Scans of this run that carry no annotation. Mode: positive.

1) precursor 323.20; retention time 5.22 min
peak_mz,Rel. Int.
137.000,999
155.010,163
211.073,186

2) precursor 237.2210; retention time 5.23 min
peak_mz,Rel. Int.
107.086,375
109.101,462
111.081,140
111.117,174
121.101,650
123.117,320
125.096,107
135.117,861
137.132,241
149.132,603
163.148,320
177.164,157
219.211,999
237.221,952

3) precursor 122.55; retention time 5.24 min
peak_mz,Rel. Int.
100.025,931
105.034,999
116.966,921
117.966,528
120.091,475

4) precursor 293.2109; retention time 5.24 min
peak_mz,Rel. Int.
107.086,245
121.101,203
125.096,611
145.101,191
149.096,510
151.112,303
163.112,364
165.127,246
177.127,256
179.143,656
223.133,227
247.205,416
275.200,606
293.210,999

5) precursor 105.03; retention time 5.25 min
peak_mz,Rel. Int.
103.055,26
105.034,999

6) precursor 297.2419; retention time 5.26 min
peak_mz,Rel. Int.
107.086,665
109.102,875
121.101,943
123.117,520
133.101,265
135.080,346
135.117,999
141.127,314
149.132,348
153.127,324
169.158,386
243.211,448
261.220,526
279.232,981

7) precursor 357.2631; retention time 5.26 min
peak_mz,Rel. Int.
107.086,95
109.102,161
121.101,116
123.117,156
135.117,151
141.127,303
209.154,139
225.148,89
237.148,378
285.220,71
293.247,392
303.232,286
321.242,999
357.263,178

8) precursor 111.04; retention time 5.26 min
peak_mz,Rel. Int.
104.278,999

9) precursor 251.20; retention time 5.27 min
peak_mz,Rel. Int.
105.070,591
107.086,706
109.101,550
121.101,999
123.117,389
133.101,238
135.117,683
139.112,281
149.132,255
191.179,255
205.196,432
215.179,256
233.190,406
251.201,289

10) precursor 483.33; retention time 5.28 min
peak_mz,Rel. Int.
109.065,671
125.096,98
189.112,85
277.216,46
321.242,118
383.293,152
393.279,45
401.304,666
411.288,207
419.315,543
429.299,999
447.309,521
465.321,108

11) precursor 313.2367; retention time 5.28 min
peak_mz,Rel. Int.
107.086,338
109.101,999
119.086,311
121.101,471
123.117,400
127.112,315
135.117,382
141.127,773
155.107,493
169.122,638
183.138,394
249.221,505
277.216,507
313.239,305

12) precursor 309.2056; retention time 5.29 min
peak_mz,Rel. Int.
107.086,223
109.101,253
125.096,191
135.080,145
151.111,165
153.091,112
165.091,731
171.101,179
179.106,999
193.123,425
245.189,472
263.199,247
273.185,102
291.195,632

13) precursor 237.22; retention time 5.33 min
peak_mz,Rel. Int.
107.086,415
109.101,496
111.081,147
111.117,110
121.101,760
123.117,305
125.096,97
135.117,773
137.132,255
149.132,592
163.148,340
177.164,137
219.210,999
237.221,920

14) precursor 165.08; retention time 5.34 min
peak_mz,Rel. Int.
105.034,818
106.037,848
107.039,973
141.978,160
165.081,999

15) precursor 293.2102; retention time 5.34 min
peak_mz,Rel. Int.
107.086,135
111.044,163
125.060,999
130.979,107
133.101,107
135.081,174
149.096,174
151.112,202
153.054,301
163.112,108
193.159,113
247.205,448
275.200,317
293.209,904

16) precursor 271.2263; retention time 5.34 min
peak_mz,Rel. Int.
109.101,999
111.117,432
119.086,188
121.101,358
123.117,568
133.101,267
135.117,410
137.132,378
147.117,306
151.148,255
161.132,371
207.211,310
217.195,424
271.226,256

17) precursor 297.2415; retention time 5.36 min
peak_mz,Rel. Int.
107.086,452
109.101,570
121.101,580
123.117,334
125.096,999
135.117,475
139.112,275
141.127,400
149.132,195
183.138,854
189.112,357
251.237,423
261.221,312
279.232,489

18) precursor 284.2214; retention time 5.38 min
peak_mz,Rel. Int.
105.070,97
107.086,473
133.101,73
189.164,177
207.174,999
235.169,68

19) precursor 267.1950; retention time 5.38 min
peak_mz,Rel. Int.
105.070,148
107.086,999
109.065,45
111.044,70
119.086,58
133.101,161
149.096,41
167.107,625
189.164,190
207.174,476
249.184,66
267.195,403

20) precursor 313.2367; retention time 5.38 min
peak_mz,Rel. Int.
107.086,472
109.101,986
121.101,442
123.117,851
125.096,399
133.101,534
135.117,395
141.127,813
155.106,890
175.148,419
183.138,644
231.210,632
249.221,999
277.216,858

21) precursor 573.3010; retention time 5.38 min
peak_mz,Rel. Int.
109.102,40
155.010,237
313.273,999

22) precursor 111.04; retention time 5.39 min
peak_mz,Rel. Int.
101.837,999
104.760,995

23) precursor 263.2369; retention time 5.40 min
peak_mz,Rel. Int.
107.086,208
109.101,599
119.086,241
121.101,272
123.117,367
133.101,358
135.117,266
147.117,293
149.133,208
161.132,256
163.148,221
175.148,220
245.226,915
263.237,999

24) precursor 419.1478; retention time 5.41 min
peak_mz,Rel. Int.
105.034,200
149.060,948
209.060,224
253.086,999

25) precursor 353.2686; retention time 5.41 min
peak_mz,Rel. Int.
107.086,579
109.102,999
121.101,790
135.117,631
139.112,284
147.116,300
149.133,342
153.127,371
169.122,356
183.138,414
251.237,299
261.221,517
279.232,341
335.166,299

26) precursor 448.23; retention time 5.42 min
peak_mz,Rel. Int.
105.034,333
149.060,461
163.075,999

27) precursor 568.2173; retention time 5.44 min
peak_mz,Rel. Int.
105.034,131
149.060,999
193.086,135

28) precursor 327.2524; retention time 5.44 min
peak_mz,Rel. Int.
105.070,126
107.086,190
109.101,291
111.117,216
119.086,123
121.101,202
123.117,172
133.101,245
135.117,185
147.116,206
149.132,129
161.132,186
310.310,120
327.250,999

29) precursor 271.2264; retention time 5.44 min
peak_mz,Rel. Int.
107.086,366
109.101,919
111.117,302
113.096,999
121.101,311
123.117,344
127.112,648
133.101,380
135.117,247
137.133,248
147.117,322
161.132,277
217.195,548
235.206,207

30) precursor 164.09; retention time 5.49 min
peak_mz,Rel. Int.
105.034,425
106.037,999

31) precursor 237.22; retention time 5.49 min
peak_mz,Rel. Int.
107.086,524
109.101,549
111.044,787
111.117,135
121.101,804
123.117,316
135.117,865
137.132,276
141.091,341
149.133,568
163.148,297
177.163,155
219.210,999
237.221,866

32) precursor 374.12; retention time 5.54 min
peak_mz,Rel. Int.
105.034,999
163.075,732
177.090,54
261.023,158
275.040,73
301.055,110
319.065,79
333.173,266
351.184,422
369.195,119

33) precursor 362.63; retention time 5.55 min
peak_mz,Rel. Int.
105.034,999
106.037,262
107.040,52
163.075,810
164.079,579
165.081,364
197.012,164
215.023,41
301.038,40
319.049,51

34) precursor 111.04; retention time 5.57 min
peak_mz,Rel. Int.
110.974,37
111.044,360
111.056,56
111.081,999
111.092,202

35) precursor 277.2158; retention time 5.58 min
peak_mz,Rel. Int.
105.070,439
107.086,632
109.101,370
119.086,411
121.101,269
133.101,500
135.117,309
147.117,368
149.133,300
151.112,829
161.132,295
165.127,343
179.142,200
277.216,999

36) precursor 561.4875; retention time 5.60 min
peak_mz,Rel. Int.
109.101,440
121.101,190
123.117,257
133.086,224
151.148,190
293.247,264
307.263,334
321.278,287
405.372,268
419.388,316
463.377,206
525.465,174
543.477,485
561.487,999

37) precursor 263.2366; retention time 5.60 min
peak_mz,Rel. Int.
107.086,174
109.101,570
119.086,214
121.101,300
123.117,295
133.101,360
135.117,205
147.117,273
149.132,242
161.132,272
163.148,182
175.148,197
245.226,943
263.237,999

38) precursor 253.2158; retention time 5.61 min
peak_mz,Rel. Int.
109.101,999
111.117,198
121.101,268
123.117,431
133.101,240
135.117,183
137.096,113
137.132,261
147.116,154
151.148,152
161.132,185
207.211,219
217.195,485
235.206,186

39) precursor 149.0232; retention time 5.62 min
peak_mz,Rel. Int.
105.034,105
111.044,14
121.029,156
149.023,999

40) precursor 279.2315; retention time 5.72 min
peak_mz,Rel. Int.
107.086,187
109.101,999
119.086,110
121.101,254
123.117,425
125.096,169
127.112,134
135.117,284
137.132,115
149.023,398
149.132,103
169.122,819
261.221,99
279.232,366

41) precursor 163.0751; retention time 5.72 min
peak_mz,Rel. Int.
105.034,999
139.982,134
163.075,397

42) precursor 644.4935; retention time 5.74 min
peak_mz,Rel. Int.
111.117,61
117.091,130
131.070,52
133.086,999
177.112,205

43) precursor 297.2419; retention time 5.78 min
peak_mz,Rel. Int.
109.101,76
121.101,51
123.117,40
135.117,42
141.127,55
169.122,48
169.158,212
183.138,999
251.236,164

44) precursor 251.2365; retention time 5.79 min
peak_mz,Rel. Int.
107.086,56
109.101,377
121.101,186
123.117,74
135.117,88
141.127,119
151.148,105
169.159,999
233.226,52
251.237,450

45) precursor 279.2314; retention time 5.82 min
peak_mz,Rel. Int.
107.086,521
109.101,418
111.081,113
121.101,527
123.117,176
131.086,137
135.080,144
135.117,607
149.096,157
149.132,167
153.127,999
233.226,119
261.221,195
279.231,158

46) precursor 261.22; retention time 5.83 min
peak_mz,Rel. Int.
107.086,167
121.101,219
131.086,134
135.117,164
145.101,111
147.117,100
149.023,109
149.096,145
149.132,124
159.117,106
173.132,125
187.148,99
243.210,466
261.221,999

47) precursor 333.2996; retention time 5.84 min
peak_mz,Rel. Int.
107.070,120
133.086,530
149.060,149
150.063,97
151.096,999

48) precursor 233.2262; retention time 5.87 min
peak_mz,Rel. Int.
107.086,229
109.101,217
121.101,999
123.117,64
135.117,954
137.132,107
149.132,326
151.148,111
163.148,79
191.179,54
233.226,767

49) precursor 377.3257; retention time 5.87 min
peak_mz,Rel. Int.
107.070,84
111.117,58
133.086,999
151.097,147
177.112,130
195.123,404
354.203,68

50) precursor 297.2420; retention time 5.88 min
peak_mz,Rel. Int.
107.086,600
109.101,310
121.101,999
123.117,121
135.117,831
137.133,156
149.132,331
151.148,130
163.148,105
167.143,403
177.164,84
233.226,679
243.211,181
261.221,116

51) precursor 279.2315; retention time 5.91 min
peak_mz,Rel. Int.
107.086,589
109.101,520
121.101,999
123.117,220
135.117,659
137.132,144
149.023,474
149.132,256
167.143,157
169.122,242
233.226,308
243.210,175
261.221,175
279.231,161

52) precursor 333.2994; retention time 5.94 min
peak_mz,Rel. Int.
107.070,116
133.086,676
151.096,999

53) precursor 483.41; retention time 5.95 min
peak_mz,Rel. Int.
111.117,46
133.086,999
134.089,286
177.112,182
178.115,80
283.175,61
284.178,57

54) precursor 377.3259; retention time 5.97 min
peak_mz,Rel. Int.
107.071,96
111.117,44
133.086,999
151.096,193
177.112,135
195.122,384

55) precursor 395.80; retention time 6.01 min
peak_mz,Rel. Int.
102.068,140
124.081,58
133.086,999
134.089,157
151.096,48
177.112,175
195.123,190
196.126,104

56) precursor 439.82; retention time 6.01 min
peak_mz,Rel. Int.
102.068,97
124.080,43
133.086,999
134.089,207
151.096,44
177.112,157
239.148,87
240.152,78

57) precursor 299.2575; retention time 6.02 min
peak_mz,Rel. Int.
107.086,269
109.101,421
111.117,228
119.086,146
121.101,168
123.117,558
133.101,266
135.117,116
137.132,122
141.127,999
147.117,197
161.132,175
245.226,252
253.252,156

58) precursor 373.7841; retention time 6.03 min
peak_mz,Rel. Int.
102.068,126
124.081,59
131.070,47
133.086,999
177.112,175

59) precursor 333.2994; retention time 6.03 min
peak_mz,Rel. Int.
107.071,139
133.086,624
151.096,999

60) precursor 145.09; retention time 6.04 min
peak_mz,Rel. Int.
103.956,264
104.009,44
121.966,999
122.019,556

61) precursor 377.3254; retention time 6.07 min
peak_mz,Rel. Int.
107.070,105
133.086,999
151.097,163
177.112,138
195.123,374

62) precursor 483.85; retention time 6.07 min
peak_mz,Rel. Int.
111.117,42
117.091,41
133.086,999
134.089,278
177.112,206
178.115,82
195.122,41
283.174,59
284.178,47

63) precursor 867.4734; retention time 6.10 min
peak_mz,Rel. Int.
179.068,41
259.034,80
315.096,170
333.107,46
343.164,49
371.159,62
389.169,248
445.232,999

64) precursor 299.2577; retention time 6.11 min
peak_mz,Rel. Int.
107.086,470
109.101,920
111.117,767
119.086,566
121.101,551
123.117,669
133.101,810
135.117,470
147.117,655
149.132,478
161.132,656
175.148,442
245.226,999
263.237,460

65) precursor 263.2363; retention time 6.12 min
peak_mz,Rel. Int.
107.086,199
109.101,599
119.086,240
121.101,306
123.117,324
133.101,352
135.117,263
147.117,288
149.132,248
161.132,288
163.148,195
175.148,250
245.226,999
263.237,955

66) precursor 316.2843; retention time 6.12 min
peak_mz,Rel. Int.
107.086,316
109.101,999
111.117,518
119.086,385
121.101,589
123.117,355
133.101,572
135.117,311
139.112,318
147.117,562
161.132,471
173.117,384
175.148,343
245.226,633

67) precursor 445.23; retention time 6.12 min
peak_mz,Rel. Int.
177.029,80
179.068,297
259.034,443
277.045,32
287.102,115
289.117,42
315.096,670
333.107,219
343.164,238
345.180,48
371.159,141
389.169,621
445.233,999

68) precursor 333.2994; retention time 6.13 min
peak_mz,Rel. Int.
107.071,151
111.117,41
133.086,675
151.096,999

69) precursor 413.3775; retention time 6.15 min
peak_mz,Rel. Int.
105.070,193
109.101,168
133.101,211
145.101,164
147.117,189
159.117,486
161.132,235
173.132,262
187.148,163
201.163,173
213.164,235
255.210,243
395.367,999
413.378,248

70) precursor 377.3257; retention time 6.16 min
peak_mz,Rel. Int.
107.070,115
133.086,999
151.096,174
177.112,104
195.123,381

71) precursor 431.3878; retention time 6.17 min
peak_mz,Rel. Int.
105.070,168
109.101,176
133.101,180
145.101,162
147.117,184
159.117,477
161.132,169
173.132,186
187.148,171
201.164,198
213.164,208
255.210,177
395.367,739
413.377,999

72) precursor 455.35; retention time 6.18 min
peak_mz,Rel. Int.
133.086,105
133.101,51
135.117,50
163.148,47
189.164,293
207.174,999
215.143,84
229.158,632
231.174,92
233.153,350
247.169,269
419.331,55
437.341,491
455.353,379

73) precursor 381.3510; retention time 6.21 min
peak_mz,Rel. Int.
105.070,272
107.086,235
109.101,268
123.117,183
131.086,203
133.101,539
145.101,870
147.117,567
159.117,859
161.132,206
173.132,310
199.148,179
213.163,177
381.351,999

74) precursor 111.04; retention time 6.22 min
peak_mz,Rel. Int.
111.044,597
111.056,90
111.081,999
111.092,390

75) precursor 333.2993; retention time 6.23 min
peak_mz,Rel. Int.
107.071,202
133.086,729
151.096,999

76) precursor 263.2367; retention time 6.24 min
peak_mz,Rel. Int.
107.086,275
109.101,905
119.086,247
121.101,424
123.117,433
133.101,443
135.117,282
147.117,344
161.132,412
163.148,284
165.164,304
175.148,307
245.226,991
263.236,999

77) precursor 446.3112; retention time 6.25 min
peak_mz,Rel. Int.
125.060,50
179.070,361
197.080,57
207.065,999
225.075,244
281.138,118

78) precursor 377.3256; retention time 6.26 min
peak_mz,Rel. Int.
107.070,93
133.086,999
151.096,126
177.113,91
195.123,287

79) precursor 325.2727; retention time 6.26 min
peak_mz,Rel. Int.
107.086,130
109.101,999
121.101,218
123.117,584
127.112,113
133.101,118
135.117,172
137.133,168
147.117,104
149.132,128
181.159,91
289.252,98
307.263,343
325.271,693

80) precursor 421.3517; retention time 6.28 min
peak_mz,Rel. Int.
133.086,999
151.096,60
177.112,104
195.122,71
239.149,107

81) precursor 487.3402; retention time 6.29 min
peak_mz,Rel. Int.
423.325,336
469.331,999

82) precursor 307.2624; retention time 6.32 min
peak_mz,Rel. Int.
107.071,282
107.086,440
109.101,999
119.086,167
121.101,695
123.117,536
133.101,209
135.117,608
137.132,263
149.132,227
153.127,393
159.116,167
289.251,194
307.263,499

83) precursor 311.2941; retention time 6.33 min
peak_mz,Rel. Int.
107.086,924
109.101,680
111.081,294
111.117,464
121.101,828
123.117,315
125.096,451
135.117,999
139.112,447
149.132,877
153.127,336
163.148,556
177.164,317
275.273,386

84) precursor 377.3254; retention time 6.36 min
peak_mz,Rel. Int.
107.071,77
133.086,999
135.117,40
151.097,149
177.113,69
195.123,292

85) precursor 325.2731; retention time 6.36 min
peak_mz,Rel. Int.
107.086,312
109.101,397
121.101,410
123.117,248
131.086,131
133.101,142
135.117,261
149.132,265
167.143,473
245.226,138
279.268,220
289.252,142
307.263,281
325.271,999

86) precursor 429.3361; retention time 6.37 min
peak_mz,Rel. Int.
107.086,471
109.101,836
111.117,281
121.101,604
123.117,392
133.101,275
135.117,999
137.060,613
149.132,511
163.148,481
177.164,359
275.273,345
393.355,286
411.316,312

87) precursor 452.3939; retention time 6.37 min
peak_mz,Rel. Int.
133.086,999
151.096,86
177.112,140
195.122,78
239.148,245

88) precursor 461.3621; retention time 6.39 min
peak_mz,Rel. Int.
107.086,43
109.065,70
109.101,57
135.117,59
153.091,999
179.106,71
275.273,66
415.357,150
443.352,136

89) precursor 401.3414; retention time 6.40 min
peak_mz,Rel. Int.
105.070,219
107.086,197
109.101,336
119.086,146
121.101,214
133.101,192
135.117,152
147.117,183
159.117,203
161.132,154
175.112,164
273.259,203
365.320,936
383.330,999

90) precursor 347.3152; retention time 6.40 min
peak_mz,Rel. Int.
107.071,110
133.086,695
151.096,999
191.179,105

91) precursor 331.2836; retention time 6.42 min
peak_mz,Rel. Int.
103.076,62
109.101,999
111.117,63
123.117,384
137.132,170
149.096,238
151.148,67
239.237,152
257.247,209
271.205,102
313.273,823

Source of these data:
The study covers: Homo sapiens, Felis catus
Acquired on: qExactive
Preparation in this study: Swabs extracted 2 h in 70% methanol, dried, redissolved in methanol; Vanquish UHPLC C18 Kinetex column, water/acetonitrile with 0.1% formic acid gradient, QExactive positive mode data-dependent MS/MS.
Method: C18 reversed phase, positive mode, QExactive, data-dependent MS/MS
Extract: 70% methanol swab extract
Study: Fermentation Festival Samples GNPS
Accession: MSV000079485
